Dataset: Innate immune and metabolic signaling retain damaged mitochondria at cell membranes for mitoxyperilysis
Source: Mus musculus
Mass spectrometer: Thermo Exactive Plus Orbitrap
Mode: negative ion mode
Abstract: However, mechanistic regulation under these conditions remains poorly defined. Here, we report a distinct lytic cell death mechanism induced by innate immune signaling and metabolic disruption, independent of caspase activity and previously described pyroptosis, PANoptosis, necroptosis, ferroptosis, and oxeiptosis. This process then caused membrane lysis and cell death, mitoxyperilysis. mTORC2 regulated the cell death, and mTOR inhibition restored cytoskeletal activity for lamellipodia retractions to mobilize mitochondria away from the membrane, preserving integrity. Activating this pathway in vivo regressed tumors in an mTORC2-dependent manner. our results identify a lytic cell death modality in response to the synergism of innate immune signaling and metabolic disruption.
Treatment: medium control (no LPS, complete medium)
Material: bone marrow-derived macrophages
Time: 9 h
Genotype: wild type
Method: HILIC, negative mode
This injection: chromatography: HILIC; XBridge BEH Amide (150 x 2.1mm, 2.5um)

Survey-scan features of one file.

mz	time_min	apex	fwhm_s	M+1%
269.212	5.24	9.9e5	9	-
157.051	5.24	9.5e5	14	-
269.139	5.24	9.4e5	9	-
722.509	5.24	9.4e5	7	-
265.108	5.24	9.4e5	12	-
135.045	5.24	9.3e5	14	-
215.093	5.24	8.8e5	12	-
213.150	5.24	8.5e5	7	-
145.051	5.24	8.5e5	7	-
217.108	5.24	8.4e5	9	-
462.257	5.24	8.3e5	9	-
171.066	5.24	8.2e5	12	-
173.082	5.24	8.1e5	14	-
199.098	5.24	7.4e5	12	-
199.134	5.24	7.4e5	7	-
155.071	5.24	7.1e5	9	-
91.633	5.24	6.9e5	12	-
99.045	5.24	6.7e5	9	-
183.103	5.24	6.3e5	12	-
179.035	5.24	6.3e5	12	-
231.124	5.24	6.2e5	7	-
227.129	5.24	6.0e5	12	-
111.045	5.24	5.9e5	12	-
75.008	5.24	5.7e5	14	-
93.034	5.24	5.7e5	7	-
229.144	5.24	5.4e5	7	-
213.113	5.24	5.2e5	12	-
201.077	5.24	5.0e5	14	-
257.140	5.24	4.8e5	16	-
313.238	5.24	4.1e5	12	-
213.077	5.24	4.1e5	11	-
225.113	5.24	4.0e5	12	-
211.134	5.24	3.9e5	9	-
489.213	5.24	3.5e5	7	-
253.217	5.24	3.4e5	11	-
243.124	5.24	3.4e5	9	-
183.139	5.24	3.3e5	9	-
241.145	5.24	3.3e5	9	-
241.108	5.24	3.3e5	19	-
183.066	5.24	3.2e5	24	-
189.077	5.24	3.2e5	9	-
243.160	5.24	3.1e5	9	-
191.108	5.24	2.8e5	11	-
127.077	5.24	1.7e5	11	-
153.056	5.24	1.6e5	14	-
257.212	5.24	1.6e5	7	-
245.103	5.24	1.5e5	14	-
308.101	5.24	1.5e5	19	-
388.253	5.24	1.4e5	14	-
847.575	5.27	1.3e6	7	-
843.544	5.27	1.2e6	7	54
200.986	5.27	1.0e6	16	-
251.092	5.27	9.6e5	16	-
99.009	5.27	8.8e5	14	-
872.578	5.27	7.6e5	7	-
265.075	5.27	7.4e5	14	-
897.555	5.27	7.3e5	7	-
810.532	5.27	6.7e5	9	-
417.241	5.27	4.6e5	11	-
111.009	5.27	3.7e5	14	-
204.067	5.27	3.6e5	12	-
114.934	5.27	3.5e5	31	-
269.248	5.27	3.1e5	16	-
227.092	5.27	2.6e5	11	-
311.169	5.27	2.4e5	19	-
285.207	5.27	1.9e5	19	-
141.092	5.27	1.6e5	11	-
261.134	5.27	1.5e5	7	-
211.098	5.27	1.3e5	16	-
185.046	5.27	1.1e5	21	-
807.506	5.31	1.2e6	9	43
117.929	5.31	1.0e6	29	-
855.508	5.31	1.0e6	9	-
117.056	5.31	7.7e5	17	-
848.543	5.31	6.7e5	7	-
758.501	5.31	6.4e5	7	29
821.558	5.31	6.1e5	7	-
849.555	5.31	5.9e5	7	-
812.549	5.31	4.4e5	9	-
732.484	5.31	3.5e5	9	-
72.993	5.31	3.4e5	19	-
307.098	5.31	3.3e5	26	-
784.517	5.31	2.9e5	7	38
118.927	5.31	2.7e5	29	-
891.593	5.31	2.3e5	7	-
88.004	5.31	2.2e5	22	-
806.500	5.31	2.1e5	7	-
374.176	5.31	1.8e5	7	-
365.164	5.31	1.1e5	9	-
805.491	5.35	2.4e5	9	-
233.155	5.35	1.9e5	29	-
85.066	5.35	1.8e5	7	-
136.862	5.35	1.4e5	29	-
700.532	5.35	1.1e5	12	-
158.028	5.35	9.4e4	12	-
208.061	5.35	8.0e4	17	-
213.186	5.35	7.5e4	17	-
130.015	5.35	6.3e4	22	-
162.056	5.35	6.1e4	17	-
138.020	5.35	5.8e4	27	-
98.025	5.35	5.8e4	22	-
742.541	5.35	5.3e4	15	-
325.311	5.35	4.5e4	20	-
60.017	5.39	9.7e5	22	-
61.018	5.39	3.8e5	19	-
174.023	5.39	1.9e5	19	-
128.035	5.39	7.8e4	17	-
114.020	5.39	7.7e4	20	-
115.004	5.39	7.3e4	34	-
215.010	5.39	6.1e4	15	-
121.041	5.43	1.0e6	12	5
134.895	5.43	4.8e5	26	-
293.179	5.43	1.0e5	17	-
206.082	5.43	7.1e4	15	-
255.995	5.43	6.2e4	17	-
716.526	5.43	5.6e4	12	-
136.863	5.47	5.9e5	32	-
160.062	5.47	2.3e5	22	-
265.148	5.47	1.7e5	31	-
351.221	5.47	1.0e5	20	-
379.252	5.47	8.8e4	20	-
327.233	5.47	7.2e4	27	-
86.033	5.47	6.1e4	20	-
212.979	5.47	5.4e4	35	-
143.083	5.47	5.3e4	12	-
179.038	5.47	5.2e4	17	-
139.004	5.47	4.5e4	20	-
141.017	5.51	1.0e6	22	-
155.002	5.51	5.6e5	24	-
303.233	5.51	5.1e5	27	21
233.103	5.51	1.5e5	15	-
305.248	5.51	1.2e5	25	21
117.019	5.51	6.5e4	22	-
279.233	5.51	6.3e4	20	-
180.034	5.51	5.6e4	22	-
289.087	5.51	4.9e4	20	-
107.050	5.51	4.2e4	15	-
89.024	5.55	3.7e5	20	-
151.040	5.55	2.8e5	15	-
126.905	5.55	5.6e4	15	-
465.304	5.60	1.3e5	15	27
233.028	5.60	1.1e5	32	-
272.119	5.60	4.2e4	17	-
215.051	5.64	2.3e5	39	-
300.039	5.64	1.6e5	15	-
124.988	5.64	1.3e5	40	-
130.931	5.64	7.2e4	30	-
171.832	5.64	4.8e4	17	-
273.127	5.68	6.3e5	12	19
167.837	5.68	1.7e5	20	-
169.834	5.68	1.2e5	25	-
274.125	5.68	4.7e4	12	-
339.200	5.72	1.4e5	17	-
171.832	5.72	6.3e4	17	-
221.800	5.72	4.7e4	22	-
127.897	5.76	3.5e5	99	-
160.868	5.76	5.1e4	22	-
71.050	5.76	4.8e4	22	-
119.947	5.76	4.7e4	17	-
325.184	5.80	2.2e5	49	21
259.111	5.80	4.9e4	17	-
178.815	5.88	6.1e5	25	-
180.813	5.88	1.6e5	22	-
125.929	5.88	1.5e5	180	-
297.153	5.88	8.4e4	15	24
165.894	5.88	6.1e4	22	-
169.850	5.93	1.3e6	20	1
167.852	5.93	9.3e5	17	-
114.936	5.93	6.2e5	99	-
160.843	5.93	3.9e5	12	-
116.934	5.93	3.1e5	163	-
315.974	5.93	2.6e5	12	9
162.841	5.93	1.5e5	12	-
112.986	5.93	1.5e5	17	-
158.845	5.93	1.5e5	12	-
313.976	5.93	1.3e5	12	9
220.767	5.93	1.2e5	15	-
163.896	5.93	7.5e4	20	-
180.842	5.93	7.4e4	17	-
259.731	5.93	6.7e4	15	-
257.733	5.93	6.6e4	17	-
178.844	5.93	6.6e4	20	-
251.095	5.93	5.6e4	12	-
222.765	5.97	3.3e5	15	-
224.763	5.97	2.3e5	15	-
248.768	5.97	5.4e4	17	-
226.761	5.97	4.8e4	15	-
182.825	5.97	4.1e4	15	-
167.038	6.05	9.6e4	27	8
133.992	6.05	8.9e4	35	-
388.253	6.13	6.6e4	37	19
158.871	6.22	1.3e5	55	-
136.991	6.22	8.8e4	69	-
160.868	6.22	5.5e4	42	-
307.097	6.26	2.8e5	17	17
152.986	6.26	2.5e5	57	4
251.051	6.26	4.4e4	12	-
167.837	6.30	1.0e5	50	-
180.033	6.30	5.3e4	12	-
237.035	6.34	4.7e4	12	-
126.905	6.38	6.3e4	47	-
239.015	6.38	6.3e4	17	-
110.976	6.42	5.4e5	37	-
169.834	6.42	8.1e4	47	-
136.862	6.42	4.9e4	47	-
138.860	6.42	4.8e4	40	-
63.992	6.46	5.7e5	37	-
136.863	6.46	2.7e5	45	-
221.800	6.46	7.0e4	27	-
62.001	6.46	5.4e4	12	-
199.007	6.46	4.6e4	35	-
61.975	6.46	4.3e4	10	-
132.868	6.50	1.3e6	47	-
223.798	6.50	7.1e4	25	-
159.887	6.50	6.9e4	22	-
134.865	6.55	1.0e6	40	-
146.966	6.55	4.4e5	30	-
62.985	6.55	2.1e5	32	-
161.914	6.55	1.5e5	32	-
180.034	6.55	1.1e5	20	4
150.921	6.55	5.1e4	37	-
61.975	6.55	4.6e4	27	-
61.993	6.59	5.1e4	32	-
194.856	6.59	4.8e4	27	-
62.992	6.59	4.7e4	35	-
141.924	6.63	1.1e5	180	-
135.945	6.71	9.6e4	67	-
156.996	6.84	8.8e4	17	9
371.060	6.84	7.9e4	12	22
140.986	6.88	3.0e5	20	-
147.946	6.88	6.1e4	50	-
143.108	6.88	5.6e4	30	-
199.170	6.88	4.6e4	32	-
79.957	6.92	6.0e4	25	-
198.006	6.92	5.2e4	30	-
144.992	6.96	6.0e4	12	-
388.253	7.00	1.2e5	12	18
390.268	7.00	9.2e4	10	19
157.123	7.04	2.0e5	27	10
180.813	7.04	1.8e5	52	-
171.139	7.04	9.6e4	30	-
351.033	7.04	7.5e4	25	-
158.939	7.04	6.9e4	94	-
126.905	7.04	6.2e4	34	-
185.012	7.04	5.7e4	30	-
213.784	7.04	4.9e4	87	-
192.989	7.08	1.1e5	10	-
189.018	7.08	9.2e4	17	-
185.118	7.08	8.8e4	10	-
362.237	7.08	7.4e4	10	-
288.991	7.08	6.1e4	12	-
182.810	7.12	5.4e4	49	-
257.733	7.16	1.4e5	32	-
259.731	7.16	1.3e5	29	-
281.059	7.16	1.1e5	17	23
163.896	7.16	6.6e4	42	-
278.021	7.16	4.1e4	22	-
250.766	7.21	2.1e5	22	-
126.936	7.21	1.1e5	15	-
78.911	7.21	9.1e4	17	-
80.909	7.21	8.3e4	15	-
78.900	7.21	5.2e4	17	-
160.843	7.25	1.1e6	12	-
303.681	7.25	6.9e5	15	-
301.683	7.25	5.7e5	15	-
158.845	7.25	5.3e5	12	-
162.841	7.25	4.8e5	12	-
177.869	7.25	3.4e5	12	-
248.768	7.25	3.1e5	17	-
305.679	7.25	3.0e5	15	-
179.867	7.25	1.7e5	12	-
175.871	7.25	1.4e5	12	-
299.685	7.25	1.3e5	15	-
82.946	7.25	1.2e5	17	-
246.770	7.25	1.1e5	17	-
78.926	7.25	9.8e4	22	-
80.924	7.25	9.6e4	17	-
128.933	7.25	9.2e4	15	-
315.974	7.25	8.9e4	17	-
78.900	7.25	8.7e4	10	-
80.898	7.25	8.4e4	17	-
78.937	7.25	7.9e4	20	-
80.908	7.25	6.4e4	10	-
255.735	7.25	5.7e4	29	-
307.677	7.25	5.6e4	12	-
252.764	7.25	5.5e4	19	-
274.822	7.25	4.7e4	12	-
82.991	7.25	4.5e4	17	-
76.994	7.25	4.2e4	12	-
220.767	7.29	1.1e6	17	-
171.848	7.29	9.8e5	22	-
180.842	7.29	4.9e5	17	-
178.844	7.29	4.2e5	15	-
182.825	7.29	4.2e5	17	-
226.761	7.29	3.8e5	17	-
184.823	7.29	2.2e5	15	-
197.049	7.29	2.0e5	22	5
180.827	7.29	1.8e5	17	-
84.943	7.29	7.8e4	17	-
179.844	7.29	6.2e4	12	-
313.976	7.29	4.3e4	17	-
167.002	7.29	4.2e4	24	-
277.017	7.33	2.6e5	24	-
78.926	7.33	9.8e4	22	-
78.937	7.33	9.5e4	10	-
80.897	7.33	6.2e4	17	-
314.025	7.33	5.5e4	20	35
181.842	7.33	5.4e4	20	-
317.972	7.33	5.3e4	17	-
218.896	7.33	4.3e4	20	-
78.900	7.33	4.2e4	22	-
80.932	7.33	4.1e4	7	-
170.997	7.37	1.4e5	24	-
80.924	7.37	1.0e5	22	-
182.810	7.37	6.6e4	27	-
118.927	7.37	5.6e4	10	-
183.033	7.37	5.3e4	49	-
255.233	7.41	1.2e6	32	15
229.038	7.41	2.3e5	20	-
80.909	7.41	8.6e4	7	-
165.894	7.41	6.0e4	32	-
241.217	7.41	4.5e4	32	-
242.497	7.49	8.5e4	12	-
198.998	7.49	5.9e4	22	-
213.186	7.49	4.7e4	25	-
178.815	7.53	1.1e6	22	-
176.817	7.53	6.2e5	25	-
180.813	7.53	3.1e5	20	-
185.013	7.53	1.5e5	25	-
351.033	7.53	1.0e5	17	21
227.201	7.53	7.5e4	32	21
185.155	7.53	7.4e4	27	-
126.905	7.53	5.6e4	10	-
288.991	7.57	3.3e5	10	-
199.170	7.57	6.2e4	27	-
79.957	7.57	5.2e4	34	-
213.056	7.57	4.2e4	27	-
149.061	7.61	4.5e4	32	-
241.996	7.65	7.9e5	27	15
242.994	7.65	2.7e5	25	18
281.248	7.65	1.9e5	39	25
165.023	7.65	1.3e5	37	-
171.103	7.65	7.2e4	27	-
265.075	7.65	4.2e4	37	-
171.139	7.70	2.1e5	22	11
169.087	7.74	2.6e5	22	6
75.008	7.74	4.4e4	40	-
127.897	7.78	4.9e5	66	-
129.019	7.78	4.4e5	40	-
157.123	7.78	4.4e5	22	7
85.029	7.78	3.8e5	42	3
63.992	7.78	3.0e5	57	-
196.028	7.78	2.3e5	27	5
169.834	7.78	1.6e5	15	-
146.966	7.78	1.2e5	45	-
303.233	7.78	1.1e5	37	-
139.999	7.78	9.7e4	79	-
143.108	7.78	9.5e4	35	-
98.025	7.78	5.2e4	32	-
131.071	7.78	4.6e4	40	-
248.080	7.78	4.4e4	25	-
136.863	7.82	4.8e5	30	-
171.832	7.90	7.2e4	25	-
160.869	7.94	5.7e4	42	-
194.013	7.99	8.1e4	25	-
277.018	8.03	1.4e6	20	10
126.936	8.03	1.6e5	12	-
82.946	8.03	1.2e5	12	-
128.933	8.03	1.2e5	12	-
84.943	8.03	9.3e4	12	-
83.025	8.03	6.0e4	15	-
178.815	8.07	6.9e5	15	-
169.850	8.07	4.7e5	12	-
176.817	8.07	4.5e5	15	-
167.852	8.07	3.3e5	15	-
167.002	8.07	2.9e5	15	4
180.813	8.07	2.0e5	15	-
171.848	8.07	1.1e5	15	-
222.765	8.07	8.5e4	10	-
224.763	8.07	7.0e4	12	-
257.733	8.07	5.3e4	12	-
182.825	8.07	5.0e4	10	-
163.896	8.07	4.8e4	15	-
180.842	8.07	4.6e4	15	-
213.784	8.11	1.2e5	15	-
215.781	8.11	6.6e4	15	-
211.786	8.11	6.1e4	17	-
259.731	8.11	5.4e4	12	-
158.871	8.15	2.2e5	47	-
151.043	8.15	1.0e5	10	-
136.863	8.19	6.0e5	12	-
170.997	8.23	4.8e5	17	-
94.995	8.23	4.0e5	7	-
228.034	8.23	1.1e5	10	-
129.092	8.23	6.0e4	64	-
169.018	8.27	1.4e5	10	-
139.007	8.27	1.1e5	10	-
160.868	8.27	9.6e4	29	-
197.049	8.27	7.9e4	25	-
151.017	8.32	1.4e6	7	-
